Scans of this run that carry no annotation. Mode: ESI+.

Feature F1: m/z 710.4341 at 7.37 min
311.0706|6.72;
326.0948|100.00;
327.0992|25.10;
328.0933|10.11

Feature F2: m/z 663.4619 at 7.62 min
89.0582|5.56;
133.0829|6.41;
217.0766|6.51;
221.8461|7.64;
247.2067|6.60;
325.2810|6.32;
403.0126|6.41;
571.3606|7.35;
599.4821|6.60;
663.4662|100.00

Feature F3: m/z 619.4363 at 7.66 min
289.9388|14.43;
331.9538|15.72;
393.9690|22.89;
415.9725|13.99;
455.9871|22.07;
475.9912|27.39;
477.9919|41.92;
540.0068|100.00;
558.0131|31.71;
619.4404|50.59

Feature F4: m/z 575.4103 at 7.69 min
80.9589|5.97;
89.0581|5.88;
101.0055|5.88;
136.0738|6.69;
158.9655|6.15;
347.1930|5.33;
349.2481|6.15;
441.7081|5.33;
442.8034|6.24;
575.4117|100.00

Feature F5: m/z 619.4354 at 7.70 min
331.9537|12.01;
393.9691|14.11;
413.9730|14.56;
415.9697|14.88;
455.9872|16.26;
475.9919|22.29;
477.9890|32.40;
540.0051|100.00;
558.0159|29.10;
619.4385|9.07

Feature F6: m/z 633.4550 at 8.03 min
97.0237|4.77;
196.8782|4.62;
207.9728|6.23;
229.0031|6.09;
269.8692|4.84;
293.9662|5.35;
350.8289|4.62;
399.7068|6.89;
523.3375|5.21;
633.4538|100.00

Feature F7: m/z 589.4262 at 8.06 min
216.9257|3.43;
282.8493|3.26;
299.2007|3.43;
329.9908|3.83;
373.2258|3.49;
387.8332|3.31;
413.7139|3.49;
558.2734|3.60;
566.3531|4.23;
589.4271|100.00

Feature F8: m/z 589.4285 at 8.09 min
107.9664|12.25;
132.9819|8.68;
242.8708|9.15;
261.0531|11.47;
283.8835|8.84;
309.1720|13.33;
322.8652|14.42;
339.2199|9.61;
367.0265|10.24;
589.4263|100.00

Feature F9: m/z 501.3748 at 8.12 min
167.1388|3.11;
184.8927|2.63;
189.9639|2.94;
206.1108|2.81;
231.9155|2.85;
258.3014|2.98;
260.9825|2.85;
298.9946|2.76;
369.7433|3.42;
501.3756|100.00

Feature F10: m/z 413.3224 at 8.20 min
119.0703|4.19;
140.9660|3.62;
151.0193|3.45;
203.2156|4.81;
267.2142|4.13;
303.2236|3.56;
304.8979|3.62;
305.1492|4.58;
393.1782|4.92;
413.3224|100.00

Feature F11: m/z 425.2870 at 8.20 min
91.0540|8.26;
109.0660|11.29;
135.9674|7.80;
175.0062|8.15;
182.0635|7.57;
187.0298|9.08;
238.2551|7.34;
240.9136|7.80;
267.1655|9.89;
425.2862|100.00

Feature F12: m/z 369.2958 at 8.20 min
109.0619|8.33;
116.9689|8.62;
144.9831|8.05;
169.9441|9.32;
175.0141|8.62;
201.1577|7.91;
226.9501|7.77;
328.9013|9.61;
330.3161|8.19;
369.2969|100.00

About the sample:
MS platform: maXis
Run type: standard
Method: maXis, positive mode
Material: 137 standards mixture
Dose: 100nM
Project: 137 Standards maXis No Background Positive
Keywords: 137 Standards, Calibration Curve
MassIVE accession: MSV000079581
